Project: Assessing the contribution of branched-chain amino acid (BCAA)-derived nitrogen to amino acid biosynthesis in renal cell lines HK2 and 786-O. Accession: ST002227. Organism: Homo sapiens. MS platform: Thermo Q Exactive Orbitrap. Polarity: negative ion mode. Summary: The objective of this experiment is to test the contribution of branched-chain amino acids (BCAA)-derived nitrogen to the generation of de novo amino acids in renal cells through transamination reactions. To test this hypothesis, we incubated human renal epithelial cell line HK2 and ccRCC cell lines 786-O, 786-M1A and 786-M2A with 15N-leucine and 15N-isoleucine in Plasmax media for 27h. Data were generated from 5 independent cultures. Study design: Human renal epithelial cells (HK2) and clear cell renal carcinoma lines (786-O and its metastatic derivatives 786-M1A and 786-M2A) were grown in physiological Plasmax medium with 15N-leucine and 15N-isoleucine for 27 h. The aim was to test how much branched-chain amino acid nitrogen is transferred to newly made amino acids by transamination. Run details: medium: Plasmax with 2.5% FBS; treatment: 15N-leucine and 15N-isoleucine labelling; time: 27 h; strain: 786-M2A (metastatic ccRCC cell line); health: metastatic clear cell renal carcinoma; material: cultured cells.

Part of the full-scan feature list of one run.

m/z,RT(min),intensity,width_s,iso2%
307.991,10.99,6.6e4,9,-
147.029,11.01,6.4e5,30,-
112.040,11.01,2.5e5,18,-
382.549,11.01,1.7e5,13,-
99.925,11.01,1.1e5,28,-
474.145,11.01,1.1e5,16,-
273.037,11.01,8.4e4,6,-
217.082,11.01,7.2e4,20,-
155.071,11.01,7.1e4,29,-
500.047,11.01,5.2e4,9,-
132.047,11.03,1.4e5,11,-
143.915,11.03,1.2e5,38,-
190.017,11.03,9.8e4,13,-
468.127,11.03,9.3e4,13,-
141.923,11.03,5.4e4,36,-
154.947,11.05,7.9e5,5,-
154.087,11.05,1.3e5,101,-
146.051,11.05,1.1e5,15,-
221.149,11.05,8.3e4,58,-
296.037,11.05,6.7e4,9,-
121.065,11.05,5.7e4,28,-
277.144,11.05,5.5e4,21,-
315.057,11.05,5.1e4,21,-
214.832,11.08,2.0e5,44,-
208.934,11.08,1.8e5,19,-
217.007,11.08,1.7e5,13,-
348.053,11.08,1.1e5,10,-
159.066,11.08,1.1e5,72,-
259.975,11.08,1.1e5,15,-
341.108,11.08,8.8e4,23,-
213.016,11.08,7.9e4,14,-
210.931,11.08,7.8e4,15,-
175.024,11.08,7.3e4,9,-
146.064,11.08,7.1e4,5,-
299.968,11.08,5.9e4,15,-
198.954,11.10,1.5e5,76,-
321.007,11.10,8.6e4,13,-
147.040,11.10,7.1e4,6,-
488.160,11.10,6.9e4,11,-
258.920,11.10,6.8e4,29,-
130.087,11.10,5.9e4,19,-
105.936,11.12,7.8e5,43,-
76.970,11.12,3.3e5,8,-
254.881,11.12,2.0e5,29,-
252.883,11.12,2.0e5,30,-
273.991,11.12,7.2e4,19,-
332.858,11.12,7.2e4,24,-
197.957,11.12,5.5e4,8,-
122.044,11.12,5.3e4,25,-
138.019,11.14,6.5e5,9,-
343.090,11.14,9.5e4,11,-
219.185,11.14,8.3e4,10,-
113.060,11.14,8.1e4,40,-
278.000,11.14,6.2e4,13,-
260.128,11.14,5.5e4,37,-
262.144,11.16,8.5e4,54,-
330.860,11.16,7.7e4,25,-
391.907,11.16,5.8e4,21,-
95.980,11.18,4.7e5,14,-
231.023,11.18,1.5e5,16,-
156.066,11.18,8.1e4,59,-
104.035,11.20,2.1e5,19,-
292.891,11.20,1.0e5,24,-
343.124,11.20,8.8e4,16,-
94.977,11.20,7.3e4,34,-
172.949,11.20,6.8e4,11,-
94.977,11.20,5.1e4,19,-
313.930,11.22,3.5e5,26,-
96.984,11.22,1.1e5,73,-
350.860,11.22,8.4e4,29,-
307.114,11.22,6.9e4,10,-
270.888,11.22,6.2e4,23,-
236.952,11.22,5.6e4,30,-
174.954,11.24,5.9e5,25,-
154.027,11.24,3.9e5,21,-
76.970,11.24,3.5e5,56,-
96.977,11.24,3.5e5,87,-
154.062,11.24,3.3e5,37,-
125.900,11.24,2.9e5,14,-
404.103,11.24,2.1e5,16,-
78.919,11.24,1.8e5,57,-
78.959,11.24,1.1e5,13,-
195.050,11.24,9.6e4,52,-
274.880,11.24,7.3e4,26,-
406.119,11.24,6.5e4,11,-
168.042,11.24,5.7e4,23,-
228.064,11.24,5.2e4,16,-
182.058,11.26,7.8e5,24,-
219.184,11.26,8.7e4,14,-
122.985,11.28,9.9e4,23,-
93.019,11.28,5.5e4,26,-
172.969,11.28,5.2e4,35,-
394.850,11.28,5.1e4,16,-
334.125,11.31,4.2e5,11,-
144.975,11.31,4.1e5,40,-
170.082,11.31,1.0e5,57,-
131.034,11.31,7.7e4,49,-
172.950,11.31,6.8e4,16,-
239.128,11.31,5.6e4,34,-
140.919,11.33,1.1e5,25,-
